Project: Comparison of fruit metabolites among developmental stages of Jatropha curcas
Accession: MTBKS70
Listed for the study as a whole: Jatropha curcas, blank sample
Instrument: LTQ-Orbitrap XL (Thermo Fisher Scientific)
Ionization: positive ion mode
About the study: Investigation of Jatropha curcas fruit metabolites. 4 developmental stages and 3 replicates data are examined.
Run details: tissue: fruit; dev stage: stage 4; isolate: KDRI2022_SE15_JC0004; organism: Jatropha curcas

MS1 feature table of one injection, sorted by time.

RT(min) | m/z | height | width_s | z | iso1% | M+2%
5.49 | 962.540 | 4.2e5 | 11 | 1 | 37 | 96
5.49 | 946.566 | 3.5e5 | 11 | 1 | 32 | 82
5.49 | 546.728 | 3.4e5 | 17 | - | - | -
5.49 | 753.635 | 2.6e5 | 11 | 1 | 69 | 29
5.49 | 829.610 | 2.5e5 | 9 | 1 | 69 | 34
5.49 | 714.651 | 2.1e5 | 16 | - | - | -
5.49 | 787.629 | 2.1e5 | 11 | - | - | -
5.49 | 871.591 | 2.0e5 | 9 | 1 | 75 | 41
5.49 | 752.636 | 2.0e5 | 9 | - | - | -
5.49 | 788.628 | 1.9e5 | 9 | 1 | 42 | -
5.49 | 921.559 | 1.9e5 | 9 | 1 | 71 | 44
5.49 | 192.910 | 1.8e5 | 18 | - | - | -
5.49 | 1030.528 | 1.8e5 | 9 | 1 | 37 | 109
5.49 | 913.572 | 1.8e5 | 9 | 1 | 73 | 43
5.49 | 703.667 | 1.8e5 | 9 | 1 | 59 | 22
5.49 | 798.611 | 1.7e5 | 16 | - | - | -
5.49 | 786.630 | 1.7e5 | 9 | - | - | -
5.49 | 702.668 | 1.6e5 | 9 | - | - | -
5.49 | 955.553 | 1.5e5 | 9 | 1 | 95 | 55
5.49 | 206.882 | 1.3e5 | 14 | - | - | -
5.49 | 870.592 | 1.3e5 | 9 | - | - | -
5.49 | 290.853 | 1.3e5 | 10 | - | - | -
5.49 | 290.840 | 1.3e5 | 13 | - | - | -
5.49 | 821.623 | 1.3e5 | 8 | 1 | 65 | -
5.49 | 998.533 | 1.2e5 | 9 | 1 | 53 | -
5.49 | 1116.488 | 1.2e5 | 9 | - | - | -
5.49 | 668.675 | 1.2e5 | 11 | - | - | -
5.49 | 997.534 | 1.1e5 | 9 | - | - | -
5.49 | 669.674 | 1.1e5 | 13 | 1 | 64 | 26
5.49 | 1039.515 | 1.1e5 | 9 | 1 | 100 | 57
5.49 | 881.577 | 9.8e4 | 14 | - | - | -
5.49 | 208.890 | 9.7e4 | 8 | - | - | -
5.49 | 866.599 | 9.3e4 | 9 | - | - | -
5.49 | 1114.489 | 9.1e4 | 9 | - | - | -
5.49 | 661.687 | 9.1e4 | 9 | - | - | -
5.49 | 290.855 | 8.9e4 | 17 | - | - | -
5.49 | 1130.464 | 8.9e4 | 9 | - | - | -
5.49 | 1006.520 | 8.5e4 | 14 | 1 | 53 | -
5.49 | 698.677 | 8.2e4 | 13 | - | - | -
5.49 | 1081.495 | 8.1e4 | 8 | 1 | 74 | 53
